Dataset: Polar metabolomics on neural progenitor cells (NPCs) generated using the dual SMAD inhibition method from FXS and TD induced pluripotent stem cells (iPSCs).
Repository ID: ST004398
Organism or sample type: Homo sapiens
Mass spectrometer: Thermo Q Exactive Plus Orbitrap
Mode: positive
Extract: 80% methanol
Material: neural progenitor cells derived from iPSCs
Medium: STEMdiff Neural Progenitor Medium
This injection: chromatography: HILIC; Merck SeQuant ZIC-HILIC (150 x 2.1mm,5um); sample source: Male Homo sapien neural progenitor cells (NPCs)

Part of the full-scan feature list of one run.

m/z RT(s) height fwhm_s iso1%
219.983 740 4.7e4 62 -
269.247 740 4.6e4 12 -
154.123 740 4.2e4 39 -
217.950 742 8.4e4 76 -
181.031 743 6.3e4 75 -
100.025 743 6.0e4 84 -
137.984 743 5.7e4 25 -
181.122 743 5.0e4 131 -
197.154 743 4.3e4 42 -
362.211 743 3.7e4 9 -
199.097 743 3.4e4 12 -
234.134 745 7.7e4 26 -
203.223 745 7.1e4 20 -
109.065 745 4.3e4 7 -
99.044 745 4.2e4 10 -
208.170 745 3.7e4 26 -
231.069 746 6.0e4 6 -
475.053 746 4.6e4 9 -
289.053 748 4.9e4 7 -
114.128 748 4.5e4 42 -
165.070 748 4.3e4 9 -
289.041 749 7.8e4 7 -
221.149 749 7.0e4 30 -
198.112 749 6.1e4 167 -
188.092 749 5.2e4 128 -
172.146 749 5.1e4 114 -
127.076 749 4.7e4 36 -
135.067 749 4.2e4 25 -
464.019 751 1.1e5 19 -
152.107 751 5.3e4 59 -
325.160 751 5.0e4 22 -
588.129 752 6.4e4 13 -
241.216 752 4.9e4 40 -
207.138 752 4.2e4 6 -
366.040 753 5.6e5 19 12
442.023 753 1.2e5 19 -
285.200 753 6.4e4 16 -
174.112 753 6.0e4 32 -
164.107 753 5.3e4 11 -
197.128 753 4.7e4 47 -
147.055 753 4.6e4 7 -
83.050 753 4.6e4 29 -
255.232 753 4.4e4 17 -
213.148 753 4.4e4 17 -
389.345 753 4.3e4 76 -
423.031 753 4.2e4 14 -
385.072 755 2.9e5 16 33
425.139 755 1.0e5 10 -
688.115 755 9.8e4 9 -
401.050 755 9.5e4 14 -
268.211 755 6.9e4 17 -
436.342 755 6.0e4 88 -
186.149 755 5.5e4 84 -
222.040 755 5.3e4 7 -
251.185 755 5.2e4 43 -
107.086 755 4.8e4 13 -
130.123 755 4.1e4 11 -
286.055 756 6.5e5 10 -
194.045 756 4.8e5 9 -
681.097 756 9.6e4 9 -
400.053 756 8.2e4 7 -
122.097 756 6.9e4 151 -
80.519 756 6.4e4 9 -
81.070 756 5.6e4 119 -
262.050 756 4.8e4 14 -
186.008 756 4.3e4 45 -
258.061 758 4.3e5 11 -
212.055 758 3.2e5 11 -
173.128 758 2.9e5 20 -
240.050 758 1.6e5 10 -
73.903 758 1.1e5 6 -
382.014 758 9.6e4 16 -
660.173 758 9.1e4 7 -
421.181 758 7.7e4 7 -
464.004 758 7.6e4 19 -
395.166 758 7.2e4 9 -
106.087 758 6.8e4 144 -
422.036 758 6.2e4 9 -
811.221 758 6.0e4 6 -
492.182 758 5.6e4 7 -
82.066 758 5.6e4 47 -
512.133 758 5.4e4 13 -
241.179 758 5.3e4 39 -
166.123 758 4.9e4 39 -
113.060 758 4.9e4 82 -
136.112 758 4.7e4 14 -
388.181 758 4.2e4 16 -
74.061 759 7.3e5 36 -
129.102 759 6.0e5 21 9
687.111 759 3.7e5 13 -
101.108 759 1.6e5 82 -
555.147 759 1.5e5 14 -
490.151 759 1.1e5 14 -
709.091 759 7.8e4 11 -
703.081 759 5.2e4 9 -
99.044 759 4.8e4 33 -
85.065 759 4.5e4 17 -
198.001 759 4.2e4 56 -
407.054 761 1.5e5 19 -
147.107 761 1.5e5 19 -
388.022 761 1.1e5 13 -
130.081 761 9.0e4 20 -
130.091 761 6.9e4 19 -
226.123 761 5.8e4 164 -
109.065 761 4.7e4 16 -
122.060 762 6.4e4 59 -
358.200 763 2.2e5 11 -
147.119 763 1.2e5 9 -
197.153 763 5.4e4 56 -
181.097 763 4.3e4 20 -
193.108 763 4.2e4 11 -
250.051 765 9.7e4 13 -
226.086 765 5.3e4 16 -
363.046 765 4.7e4 9 -
160.181 765 4.6e4 10 -
172.146 765 4.5e4 6 -
169.095 766 5.9e5 14 -
191.077 766 3.4e5 19 -
209.075 766 1.5e5 17 -
210.109 766 1.4e5 30 -
267.059 766 1.3e5 17 -
289.053 766 8.0e4 19 -
212.106 766 6.5e4 37 -
365.036 766 4.5e4 10 -
96.081 768 5.1e5 19 -
251.135 768 9.3e4 22 -
289.041 768 8.3e4 20 -
143.118 768 5.9e4 19 -
311.035 768 5.7e4 12 -
171.140 768 4.5e4 16 -
168.102 769 5.3e4 86 -
120.089 769 4.9e4 42 -
213.148 769 4.8e4 13 -
216.123 769 4.4e4 10 -
202.144 769 3.6e4 17 -
115.054 769 3.6e4 14 -
125.096 769 3.4e4 13 -
231.069 771 7.4e4 17 -
217.950 771 7.3e4 22 -
151.087 771 6.6e4 96 -
222.920 771 5.7e4 17 -
300.983 771 5.3e4 14 -
120.056 771 5.2e4 9 -
183.975 771 4.5e4 12 -
251.070 771 4.4e4 7 -
311.023 771 4.1e4 6 -
325.143 771 4.0e4 10 -
206.055 771 3.9e4 17 -
170.081 771 3.6e4 12 -
300.891 772 6.2e4 24 -
139.050 772 4.7e4 26 -
362.985 772 4.3e4 14 -
219.983 772 3.7e4 12 -
165.077 772 3.4e4 14 -
273.189 773 5.2e4 43 -
200.128 773 4.5e4 29 -
207.138 773 4.4e4 9 -
284.961 775 5.9e4 104 -
143.048 775 5.0e4 22 -
188.092 775 4.4e4 20 -
186.008 775 4.3e4 13 -
180.904 776 5.6e4 22 -
281.939 776 3.8e4 13 -
303.921 776 3.6e4 12 -
87.092 778 7.4e5 258 -
175.109 778 5.0e5 23 -
124.052 778 5.2e4 17 -
178.098 778 4.0e4 13 -
255.231 778 3.9e4 7 -
115.076 778 3.4e4 10 -
169.086 779 6.0e4 65 -
187.096 779 5.4e4 11 -
164.093 779 5.3e4 24 -
184.133 779 4.8e4 26 -
242.907 779 4.6e4 13 -
201.160 779 4.5e4 23 -
154.123 779 3.9e4 16 -
417.376 779 3.7e4 29 -
213.185 781 4.9e4 29 -
175.129 782 3.1e5 31 -
175.095 782 2.2e5 20 -
175.143 782 2.0e5 20 -
131.089 782 6.8e4 7 -
415.024 782 6.1e4 11 -
186.149 782 5.8e4 13 -
136.112 782 5.1e4 19 -
157.108 783 1.3e5 26 -
173.999 783 1.1e5 31 -
254.175 783 6.4e4 10 -
164.070 783 4.5e4 13 -
175.683 783 4.2e4 9 -
386.206 785 5.9e5 17 14
349.230 785 4.5e5 14 15
237.081 785 1.9e5 27 -
295.078 785 1.6e5 20 -
254.092 785 9.7e4 29 -
259.075 785 8.1e4 24 -
393.182 785 5.7e4 19 -
211.169 785 4.2e4 13 -
371.212 786 3.1e5 14 -
